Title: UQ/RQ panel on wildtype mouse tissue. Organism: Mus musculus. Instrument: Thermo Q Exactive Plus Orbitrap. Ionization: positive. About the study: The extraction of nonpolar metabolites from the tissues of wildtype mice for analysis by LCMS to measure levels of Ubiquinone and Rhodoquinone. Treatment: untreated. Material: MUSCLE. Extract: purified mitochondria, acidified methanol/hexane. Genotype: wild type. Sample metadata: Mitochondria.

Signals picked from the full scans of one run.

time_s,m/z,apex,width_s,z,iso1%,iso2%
452,791.556,1.3e4,39,-,-,-
452,687.546,1.3e4,14,-,-,-
452,832.634,1.3e4,14,-,-,-
453,941.707,2.9e4,20,-,-,-
453,793.594,1.9e4,16,-,-,-
453,673.531,1.7e4,28,-,-,-
453,936.719,1.7e4,13,-,-,-
453,744.581,1.6e4,28,-,-,-
453,601.476,1.6e4,6,-,-,-
453,912.702,1.6e4,4,-,-,-
453,863.620,1.5e4,16,-,-,-
453,787.600,1.4e4,7,-,-,-
453,612.505,1.3e4,26,-,-,-
454,732.801,2.2e4,26,1,61,-
454,935.697,2.2e4,18,-,-,-
454,788.609,1.9e4,36,-,-,-
454,629.504,1.8e4,37,-,-,-
454,746.556,1.5e4,17,-,-,-
454,942.731,1.5e4,12,-,-,-
454,639.418,1.2e4,6,-,-,-
454,873.728,3.8e4,7,1,36,-
454,920.701,2.4e4,15,-,-,-
454,937.712,2.2e4,13,1,53,-
454,892.693,1.9e4,14,-,-,-
454,666.465,1.9e4,38,-,-,-
454,774.586,1.7e4,104,-,-,-
454,814.641,1.4e4,44,-,-,-
454,841.665,1.3e4,3,-,-,-
455,738.545,1.6e4,32,-,-,-
455,811.564,1.4e4,23,-,-,-
455,719.545,1.4e4,41,-,-,-
455,674.513,1.3e4,14,-,-,-
456,913.703,3.6e4,15,1,50,61
456,940.715,3.4e4,17,-,-,-
457,891.685,1.7e4,13,-,-,-
457,932.875,1.7e4,26,-,-,-
457,677.484,1.6e4,30,-,-,-
457,619.435,1.4e4,9,-,-,-
458,730.564,2.0e4,11,-,-,-
458,749.538,1.4e4,18,-,-,-
459,915.696,1.9e4,14,1,54,-
460,810.549,2.2e4,32,-,-,-
460,792.597,1.9e4,15,-,-,-
460,786.609,1.2e4,6,-,-,-
460,705.513,1.2e4,11,-,-,-
461,661.505,2.3e4,27,1,36,-
461,941.717,2.1e4,5,1,50,-
461,912.705,2.0e4,7,-,-,-
461,647.470,1.3e4,15,-,-,-
461,633.459,1.3e4,14,-,-,-
461,721.503,1.2e4,22,-,-,-
462,645.504,2.3e4,47,-,-,-
462,907.799,2.0e4,4,-,-,-
462,933.686,1.2e4,6,-,-,-
462,879.804,1.2e4,8,-,-,-
463,873.729,1.7e4,8,-,-,-
463,903.845,1.4e4,5,-,-,-
464,922.731,3.1e4,15,-,-,-
464,882.782,2.6e4,4,-,-,-
465,673.519,1.5e4,3,-,-,-
466,638.612,3.2e4,3,1,47,-
466,877.823,1.6e4,7,-,-,-
466,647.456,1.3e4,6,-,-,-
467,884.682,1.5e4,12,-,-,-
467,874.793,1.4e4,20,-,-,-
467,742.673,1.3e4,7,-,-,-
467,793.600,1.6e4,14,-,-,-
467,762.560,1.4e4,12,-,-,-
469,601.470,1.9e4,19,-,-,-
470,682.484,1.9e4,33,-,-,-
470,841.669,1.2e4,10,-,-,-
470,638.602,4.2e4,6,-,-,-
470,937.726,2.5e4,17,1,72,-
470,726.456,2.3e4,35,-,-,-
470,910.697,2.0e4,9,-,-,-
470,693.485,1.2e4,5,-,-,-
471,890.829,2.2e4,6,-,-,-
471,916.838,1.3e4,9,-,-,-
471,747.536,1.3e4,8,-,-,-
472,879.609,2.8e4,15,-,-,-
472,619.436,1.4e4,15,-,-,-
472,694.635,1.2e4,15,-,-,-
473,669.624,3.3e4,72,-,-,-
473,937.717,2.8e4,15,-,-,-
473,912.725,2.8e4,10,-,-,-
473,817.450,2.3e4,33,-,-,-
473,890.821,2.2e4,11,1,54,-
473,939.724,2.2e4,17,-,-,-
473,907.650,1.8e4,9,-,-,-
473,884.692,1.8e4,6,-,-,-
473,910.690,1.8e4,10,-,-,-
473,933.692,1.6e4,14,-,-,-
473,835.578,1.6e4,30,-,-,-
473,855.741,1.3e4,8,-,-,-
473,792.592,2.2e4,12,-,-,-
473,639.605,2.0e4,18,-,-,-
473,673.523,1.3e4,10,-,-,-
474,666.638,4.4e4,32,1,46,-
474,638.615,4.4e4,23,-,-,-
474,879.622,2.3e4,10,-,-,-
474,706.512,1.4e4,24,-,-,-
475,700.563,1.2e4,5,-,-,-
476,864.801,1.5e4,16,-,-,-
477,732.547,1.8e4,15,-,-,-
479,649.445,1.6e4,14,-,-,-
479,910.704,1.6e4,4,-,-,-
479,687.545,1.3e4,13,-,-,-
479,790.583,1.3e4,4,-,-,-
480,935.703,2.2e4,26,1,78,-
480,762.553,1.7e4,6,-,-,-
480,941.708,1.4e4,4,-,-,-
480,707.487,1.4e4,3,-,-,-
480,776.577,1.4e4,8,-,-,-
480,891.683,2.3e4,6,1,75,-
481,911.714,3.9e4,4,1,60,56
481,885.710,2.7e4,4,-,-,-
481,870.728,2.2e4,3,-,-,-
481,751.527,1.9e4,25,-,-,-
481,863.617,1.8e4,17,-,-,-
481,788.603,1.7e4,2,-,-,-
481,868.688,1.6e4,2,-,-,-
481,744.585,1.6e4,2,1,58,-
481,645.511,1.6e4,2,-,-,-
481,925.752,1.6e4,5,-,-,-
481,938.725,1.4e4,8,-,-,-
481,817.472,1.3e4,4,1,81,-
481,814.638,1.2e4,6,-,-,-
481,930.867,1.4e4,2,-,-,-
481,883.671,2.3e4,19,-,-,-
481,907.658,2.0e4,6,-,-,-
482,885.698,2.5e4,30,1,71,-
482,606.439,1.4e4,1,-,-,-
482,639.416,1.2e4,2,-,-,-
482,773.434,2.7e4,19,-,-,-
482,649.446,1.9e4,1,1,30,-
482,879.605,1.8e4,2,-,-,-
482,689.535,1.4e4,1,-,-,-
482,693.471,1.3e4,1,-,-,-
482,911.703,3.4e4,11,-,-,-
482,867.685,3.0e4,53,-,-,-
482,870.714,2.4e4,15,-,-,-
482,910.693,2.3e4,6,-,-,-
482,884.686,2.3e4,18,-,-,-
482,835.569,1.4e4,2,-,-,-
482,918.697,1.4e4,30,-,-,-
482,731.495,1.9e4,1,-,-,-
482,624.603,1.2e4,17,-,-,-
482,796.525,1.7e4,2,-,-,-
483,648.469,1.4e4,26,-,-,-
483,719.545,1.3e4,16,-,-,-
483,793.599,2.0e4,11,-,-,-
483,710.509,2.0e4,26,-,-,-
483,649.439,1.9e4,1,-,-,-
483,628.606,1.6e4,20,-,-,-
483,734.813,1.3e4,7,-,-,-
483,909.687,3.2e4,24,-,-,-
483,669.425,2.2e4,27,-,-,-
483,730.563,2.1e4,13,-,-,-
483,732.544,2.0e4,2,-,-,-
483,777.588,1.3e4,4,-,-,-
483,691.501,1.3e4,1,-,-,-
483,811.554,1.2e4,1,-,-,-
483,673.525,1.2e4,2,-,-,-
484,693.467,1.4e4,1,-,-,-
484,925.755,1.8e4,2,-,-,-
484,907.847,1.9e4,2,-,-,-
484,880.620,1.5e4,2,-,-,-
484,867.693,2.0e4,2,-,-,-
484,792.597,2.2e4,4,-,-,-
484,913.707,2.0e4,2,-,-,-
484,941.715,1.4e4,5,-,-,-
484,619.424,1.3e4,1,-,-,-
485,913.725,1.6e4,2,1,48,-
485,935.704,1.2e4,4,-,-,-
485,753.512,2.1e4,30,-,-,-
485,721.497,1.3e4,4,-,-,-
485,934.880,2.1e4,12,-,-,-
485,643.518,1.6e4,12,-,-,-
485,706.782,1.4e4,15,1,51,-
485,817.470,1.3e4,1,-,-,-
485,652.635,1.2e4,25,-,-,-
485,909.676,2.5e4,3,-,-,-
485,887.698,1.3e4,1,-,-,-
485,721.490,1.3e4,1,-,-,-
485,811.559,1.2e4,2,-,-,-
486,748.558,1.9e4,7,-,-,-
486,638.602,3.8e4,2,1,44,101
486,689.521,1.4e4,2,-,-,-
486,731.486,2.6e4,36,-,-,-
486,639.616,1.7e4,13,-,-,-
486,775.579,1.5e4,14,-,-,-
486,871.720,2.5e4,16,-,-,-
486,661.504,1.9e4,7,-,-,-
487,689.532,1.4e4,2,-,-,-
487,879.608,2.0e4,7,-,-,-
487,941.715,1.5e4,2,-,-,-
487,819.596,1.4e4,10,-,-,-
487,913.715,2.0e4,11,-,-,-
487,835.574,2.0e4,9,-,-,-
487,659.512,1.5e4,16,-,-,-
